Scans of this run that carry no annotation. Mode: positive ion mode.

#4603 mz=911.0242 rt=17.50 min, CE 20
268.9991 , 390 / 418.9908 , 172 / 433.0058 , 624 / 500.9904 , 505 / 515.0090 , 999 / 516.0176 , 133 / 582.9977 , 388 / 597.0127 , 469 / 664.9973 , 316 / 679.0144 , 228 / 747.0026 , 320 / 761.0141 , 190 / 828.9949 , 195

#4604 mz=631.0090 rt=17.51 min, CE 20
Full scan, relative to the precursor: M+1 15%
104.9924 , 169 / 186.9934 , 284 / 254.9821 , 162 / 268.9979 , 999 / 270.0014 , 90 / 351.0018 , 102 / 418.9879 , 166 / 433.0048 , 551 / 434.0080 , 61 / 500.9930 , 181 / 515.0073 , 427 / 516.0103 , 58 / 582.9951 , 87 / 597.0140 , 124

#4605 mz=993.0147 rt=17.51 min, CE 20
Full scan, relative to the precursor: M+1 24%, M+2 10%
268.9973 , 216 / 433.0045 , 491 / 500.9920 , 398 / 515.0073 , 984 / 582.9961 , 232 / 597.0101 , 472 / 665.0037 , 556 / 679.0137 , 467 / 747.0022 , 240 / 761.0233 , 211 / 829.0022 , 527 / 843.0256 , 320 / 911.0004 , 283 / 993.0132 , 999

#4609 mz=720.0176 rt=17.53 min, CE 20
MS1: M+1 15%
104.9923 , 107 / 186.9943 , 200 / 268.9977 , 978 / 270.0009 , 75 / 351.0019 , 170 / 433.0040 , 925 / 434.0082 , 122 / 515.0073 , 999 / 516.0096 , 155 / 597.0109 , 279 / 598.0136 , 55 / 679.0164 , 176

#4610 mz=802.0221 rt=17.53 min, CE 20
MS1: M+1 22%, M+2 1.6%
186.9943 , 66 / 268.9979 , 525 / 351.0008 , 114 / 433.0041 , 710 / 434.0074 , 83 / 515.0070 , 999 / 516.0112 , 154 / 597.0118 , 344 / 598.0129 , 50 / 679.0148 , 260 / 680.0179 , 57 / 761.0200 , 183

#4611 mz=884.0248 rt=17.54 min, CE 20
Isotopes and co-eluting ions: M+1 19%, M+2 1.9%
268.9980 , 283 / 351.0004 , 104 / 433.0045 , 562 / 434.0085 , 53 / 515.0084 , 999 / 516.0139 , 121 / 597.0104 , 382 / 598.0157 , 68 / 679.0162 , 317 / 680.0170 , 68 / 761.0186 , 242 / 762.0154 , 52 / 843.0228 , 223 / 844.0292 , 80

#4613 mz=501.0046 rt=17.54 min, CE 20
90.9762 , 49 / 104.9924 , 592 / 172.9782 , 142 / 186.9935 , 831 / 254.9824 , 386 / 268.9976 , 999 / 270.0009 , 51 / 336.9853 , 75 / 351.0013 , 131 / 418.9895 , 315 / 419.9927 , 45 / 433.0037 , 203

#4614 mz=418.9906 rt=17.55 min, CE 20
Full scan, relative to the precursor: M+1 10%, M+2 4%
90.9766 , 83 / 104.9926 , 999 / 172.9778 , 97 / 186.9939 , 507 / 254.9824 , 277 / 268.9978 , 434

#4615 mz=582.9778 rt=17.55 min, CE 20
104.9926 , 212 / 172.9782 , 63 / 186.9938 , 378 / 254.9820 , 356 / 268.9981 , 999 / 270.0006 , 61 / 351.0008 , 59 / 418.9898 , 364 / 419.9915 , 44 / 433.0047 , 336 / 434.0084 , 43 / 500.9925 , 308 / 501.9937 , 51 / 515.0067 , 120

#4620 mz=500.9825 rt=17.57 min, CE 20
104.9923 , 633 / 172.9782 , 110 / 186.9939 , 839 / 254.9819 , 386 / 268.9980 , 999 / 270.0014 , 50 / 336.9854 , 76 / 351.0015 , 99 / 418.9887 , 347 / 433.0063 , 197

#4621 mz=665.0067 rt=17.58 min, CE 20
104.9923 , 83 / 186.9939 , 132 / 254.9819 , 242 / 268.9975 , 999 / 270.0008 , 69 / 336.9850 , 59 / 351.0017 , 146 / 418.9896 , 289 / 433.0038 , 362 / 500.9912 , 604 / 501.9974 , 75 / 515.0068 , 515 / 516.0117 , 67 / 582.9940 , 108 / 664.9982 , 156

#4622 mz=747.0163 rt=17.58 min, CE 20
104.9916 , 53 / 186.9936 , 116 / 254.9810 , 174 / 268.9972 , 999 / 270.0010 , 78 / 336.9848 , 51 / 351.0015 , 171 / 418.9898 , 513 / 419.9905 , 44 / 433.0045 , 932 / 434.0067 , 113 / 500.9912 , 492 / 501.9935 , 72 / 515.0071 , 604 / 516.0122 , 119 / 582.9982 , 472 / 583.9990 , 83 / 597.0121 , 296 / 598.0104 , 56 / 664.9996 , 203 / 666.0040 , 46 / 679.0175 , 57

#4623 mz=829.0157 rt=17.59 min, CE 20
268.9966 , 340 / 351.0011 , 125 / 418.9907 , 252 / 433.0042 , 627 / 434.0042 , 61 / 500.9912 , 532 / 501.9919 , 81 / 515.0059 , 999 / 516.0109 , 120 / 582.9948 , 124 / 597.0100 , 182 / 664.9975 , 319 / 665.9998 , 62 / 679.0137 , 168 / 747.0031 , 97

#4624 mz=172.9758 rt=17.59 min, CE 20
70.0653 , 331 / 90.9764 , 791 / 104.9928 , 999

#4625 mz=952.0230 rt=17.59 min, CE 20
268.9977 , 295 / 351.0011 , 134 / 433.0049 , 480 / 500.9936 , 147 / 515.0079 , 999 / 516.0112 , 170 / 597.0104 , 258 / 679.0156 , 373 / 761.0225 , 207 / 843.0253 , 205 / 925.0229 , 116

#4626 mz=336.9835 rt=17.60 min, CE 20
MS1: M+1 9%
90.9768 , 111 / 104.9926 , 999 / 172.9786 , 115 / 186.9936 , 302 / 254.9826 , 143 / 268.9979 , 105

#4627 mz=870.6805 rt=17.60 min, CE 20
268.9980 , 566 / 351.0034 , 109 / 433.0042 , 575 / 500.9911 , 176 / 515.0088 , 999 / 516.0098 , 159 / 582.9932 , 134 / 597.0139 , 377 / 679.0107 , 308 / 747.0019 , 103 / 761.0191 , 220 / 843.0228 , 194

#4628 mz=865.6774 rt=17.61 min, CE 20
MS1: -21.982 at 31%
186.9927 , 103 / 268.9973 , 694 / 351.0025 , 140 / 418.9883 , 124 / 433.0062 , 743 / 500.9915 , 160 / 515.0087 , 999 / 597.0104 , 304 / 679.0126 , 377 / 761.0109 , 188 / 843.0184 , 171

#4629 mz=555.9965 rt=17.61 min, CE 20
104.9924 , 349 / 186.9939 , 456 / 268.9980 , 999 / 270.0013 , 71 / 351.0025 , 83 / 433.0050 , 378 / 515.0085 , 340 / 516.0120 , 45

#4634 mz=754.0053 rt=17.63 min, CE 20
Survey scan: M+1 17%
104.9928 , 82 / 186.9936 , 139 / 254.9814 , 95 / 268.9973 , 948 / 270.0019 , 81 / 351.0009 , 155 / 418.9881 , 191 / 433.0044 , 773 / 434.0092 , 119 / 500.9922 , 317 / 501.9971 , 47 / 515.0065 , 999 / 516.0087 , 155 / 517.0146 , 58 / 583.0012 , 107 / 597.0068 , 238 / 598.0098 , 46 / 664.9990 , 145 / 679.0132 , 159 / 746.9993 , 76

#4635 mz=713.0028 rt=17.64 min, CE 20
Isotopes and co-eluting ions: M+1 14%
104.9918 , 69 / 186.9933 , 197 / 254.9815 , 116 / 268.9972 , 999 / 270.0018 , 70 / 350.9998 , 158 / 418.9875 , 182 / 433.0035 , 666 / 434.0085 , 76 / 500.9938 , 262 / 515.0072 , 638 / 516.0105 , 103 / 582.9975 , 125 / 597.0106 , 194 / 664.9960 , 85 / 679.0176 , 94

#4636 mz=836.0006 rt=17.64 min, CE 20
104.9918 , 48 / 186.9929 , 98 / 254.9822 , 59 / 268.9979 , 554 / 351.0021 , 137 / 418.9858 , 107 / 433.0049 , 620 / 434.0076 , 76 / 500.9907 , 247 / 515.0083 , 999 / 516.0093 , 123 / 517.0117 , 46 / 582.9930 , 130 / 597.0121 , 320 / 598.0139 , 51 / 665.0006 , 166 / 679.0119 , 265 / 680.0181 , 55 / 747.0053 , 84 / 761.0166 , 135 / 829.0016 , 130

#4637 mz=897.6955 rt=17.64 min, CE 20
268.9977 , 589 / 433.0052 , 840 / 515.0081 , 999 / 516.0074 , 241 / 597.0078 , 483 / 679.0154 , 357 / 761.0214 , 242 / 843.0176 , 244

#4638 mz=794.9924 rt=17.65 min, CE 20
104.9921 , 77 / 186.9943 , 114 / 268.9973 , 764 / 351.0020 , 170 / 418.9877 , 192 / 433.0054 , 856 / 434.0047 , 86 / 500.9923 , 298 / 515.0077 , 999 / 516.0128 , 157 / 582.9946 , 132 / 597.0111 , 369 / 598.0169 , 77 / 664.9950 , 117 / 679.0127 , 210 / 747.0056 , 127 / 761.0204 , 141

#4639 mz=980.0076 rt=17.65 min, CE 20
268.9969 , 421 / 433.0028 , 666 / 515.0063 , 999 / 516.0114 , 260 / 597.0112 , 355 / 679.0152 , 518 / 761.0152 , 314 / 843.0114 , 300

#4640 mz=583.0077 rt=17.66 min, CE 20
104.9922 , 202 / 186.9936 , 354 / 254.9823 , 356 / 268.9977 , 999 / 270.0004 , 66 / 351.0027 , 63 / 418.9889 , 336 / 419.9898 , 43 / 433.0042 , 322 / 500.9920 , 311 / 501.9941 , 40 / 515.0068 , 133

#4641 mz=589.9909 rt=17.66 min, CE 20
104.9925 , 209 / 186.9941 , 320 / 254.9816 , 139 / 268.9975 , 999 / 269.9998 , 58 / 351.0019 , 104 / 418.9897 , 115 / 433.0048 , 341 / 434.0078 , 42 / 500.9928 , 187 / 515.0075 , 282 / 516.0104 , 48 / 582.9931 , 48

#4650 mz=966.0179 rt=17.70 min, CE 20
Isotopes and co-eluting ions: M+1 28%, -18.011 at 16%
268.9977 , 238 / 433.0058 , 475 / 515.0077 , 999 / 516.0090 , 113 / 597.0101 , 426 / 598.0143 , 80 / 679.0134 , 448 / 680.0159 , 94 / 761.0181 , 300 / 762.0240 , 86 / 843.0192 , 365 / 844.0285 , 135 / 925.0202 , 297 / 966.0247 , 81

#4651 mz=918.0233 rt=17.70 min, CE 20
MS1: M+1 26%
268.9979 , 324 / 351.0029 , 98 / 433.0040 , 609 / 500.9932 , 189 / 515.0063 , 999 / 516.0126 , 150 / 582.9929 , 99 / 597.0134 , 354 / 664.9962 , 165 / 679.0135 , 327 / 680.0170 , 94 / 747.0004 , 90 / 761.0175 , 245 / 829.0011 , 176 / 843.0243 , 191 / 911.0043 , 97

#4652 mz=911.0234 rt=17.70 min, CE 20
268.9975 , 384 / 418.9887 , 262 / 433.0056 , 597 / 500.9929 , 590 / 515.0063 , 999 / 516.0125 , 182 / 582.9923 , 399 / 597.0107 , 407 / 664.9988 , 277 / 679.0095 , 188 / 747.0026 , 330 / 761.0193 , 132 / 829.0103 , 207

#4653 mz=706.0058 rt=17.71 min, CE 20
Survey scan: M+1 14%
104.9935 , 159 / 186.9938 , 216 / 254.9861 , 96 / 268.9980 , 999 / 270.0003 , 129 / 351.0028 , 140 / 418.9871 , 192 / 433.0045 , 629 / 434.0102 , 81 / 500.9930 , 187 / 515.0078 , 582 / 516.0110 , 86 / 597.0095 , 177 / 679.0116 , 96

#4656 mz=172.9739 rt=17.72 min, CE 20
70.0651 , 261 / 90.9761 , 931 / 104.9921 , 999

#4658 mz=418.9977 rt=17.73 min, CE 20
90.9764 , 73 / 104.9924 , 999 / 172.9780 , 124 / 186.9938 , 477 / 254.9819 , 284 / 268.9980 , 435

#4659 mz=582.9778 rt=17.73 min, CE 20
104.9925 , 165 / 172.9777 , 44 / 186.9934 , 351 / 254.9817 , 330 / 268.9975 , 999 / 270.0026 , 70 / 351.0017 , 56 / 418.9883 , 281 / 433.0035 , 323 / 500.9918 , 250 / 515.0082 , 129

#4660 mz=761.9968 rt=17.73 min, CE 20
104.9926 , 45 / 186.9935 , 88 / 268.9976 , 799 / 270.0006 , 48 / 351.0014 , 164 / 433.0044 , 999 / 434.0077 , 97 / 515.0074 , 827 / 516.0109 , 124 / 597.0104 , 640 / 598.0121 , 90 / 679.0133 , 220 / 680.0167 , 41

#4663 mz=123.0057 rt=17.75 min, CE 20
81.0312 , 999

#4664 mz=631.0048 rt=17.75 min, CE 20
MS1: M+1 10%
104.9924 , 195 / 186.9934 , 315 / 254.9811 , 149 / 268.9973 , 999 / 270.0014 , 73 / 350.9998 , 131 / 418.9869 , 163 / 433.0037 , 536 / 434.0059 , 82 / 500.9910 , 219 / 515.0068 , 364 / 516.0131 , 55 / 582.9919 , 70 / 597.0103 , 104

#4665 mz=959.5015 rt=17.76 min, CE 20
268.9979 , 218 / 351.0066 , 137 / 433.0028 , 446 / 500.9915 , 192 / 515.0062 , 999 / 516.0130 , 134 / 582.9900 , 120 / 597.0099 , 337 / 664.9963 , 154 / 679.0164 , 257 / 747.0002 , 192 / 761.0157 , 255 / 829.0054 , 151 / 843.0236 , 235 / 925.0206 , 129

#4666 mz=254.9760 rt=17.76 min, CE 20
90.9767 , 244 / 104.9923 , 999 / 172.9782 , 48

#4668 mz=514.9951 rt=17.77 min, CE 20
104.9923 , 470 / 186.9938 , 794 / 268.9978 , 999 / 270.0011 , 61 / 351.0010 , 97 / 433.0045 , 337

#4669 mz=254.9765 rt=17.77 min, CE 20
90.9764 , 237 / 104.9922 , 999 / 186.9936 , 51

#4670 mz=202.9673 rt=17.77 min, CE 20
104.9925 , 999

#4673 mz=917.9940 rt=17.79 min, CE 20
268.9979 , 396 / 351.0035 , 111 / 433.0035 , 448 / 434.0063 , 93 / 500.9927 , 287 / 515.0079 , 999 / 516.0135 , 134 / 582.9950 , 110 / 597.0115 , 326 / 664.9941 , 122 / 679.0112 , 348 / 747.0023 , 101 / 761.0151 , 181 / 829.0058 , 146 / 843.0156 , 231

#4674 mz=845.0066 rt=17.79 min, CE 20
268.9978 , 248 / 351.0026 , 97 / 433.0049 , 602 / 434.0076 , 77 / 515.0081 , 999 / 516.0116 , 144 / 597.0107 , 226 / 598.0147 , 41 / 679.0142 , 356 / 680.0170 , 69 / 761.0151 , 96 / 843.0201 , 325

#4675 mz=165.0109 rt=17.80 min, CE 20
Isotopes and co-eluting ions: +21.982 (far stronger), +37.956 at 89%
104.9923 , 999

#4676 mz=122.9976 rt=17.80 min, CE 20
81.0309 , 999

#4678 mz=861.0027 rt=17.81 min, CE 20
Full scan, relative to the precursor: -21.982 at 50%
268.9975 , 605 / 433.0052 , 583 / 500.9899 , 303 / 515.0059 , 999 / 597.0116 , 257 / 679.0145 , 283

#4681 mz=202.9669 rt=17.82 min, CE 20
104.9923 , 999

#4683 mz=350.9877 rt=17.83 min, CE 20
104.9923 , 999 / 186.9939 , 384 / 268.9980 , 198

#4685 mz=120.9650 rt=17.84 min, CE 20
81.0309 , 999

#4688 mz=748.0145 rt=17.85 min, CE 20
186.9953 , 118 / 254.9828 , 200 / 268.9979 , 999 / 351.0006 , 159 / 418.9900 , 364 / 433.0042 , 790 / 434.0045 , 97 / 500.9915 , 406 / 501.9958 , 66 / 515.0065 , 554 / 516.0160 , 81 / 582.9954 , 411 / 583.9989 , 79 / 597.0129 , 281 / 598.0134 , 61 / 664.9999 , 163 / 679.0059 , 67 / 748.0056 , 66

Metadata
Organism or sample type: Homo sapiens
MS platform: Bruker Impact II QqTOF
Clinical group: compensated NAFLD-related cirrhosis
Material: serum
Method: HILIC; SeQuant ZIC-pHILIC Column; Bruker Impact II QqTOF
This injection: chromatography: HILIC; SeQuant ZIC-pHILIC Column
Project: Cirrhosis-related metabolomics study
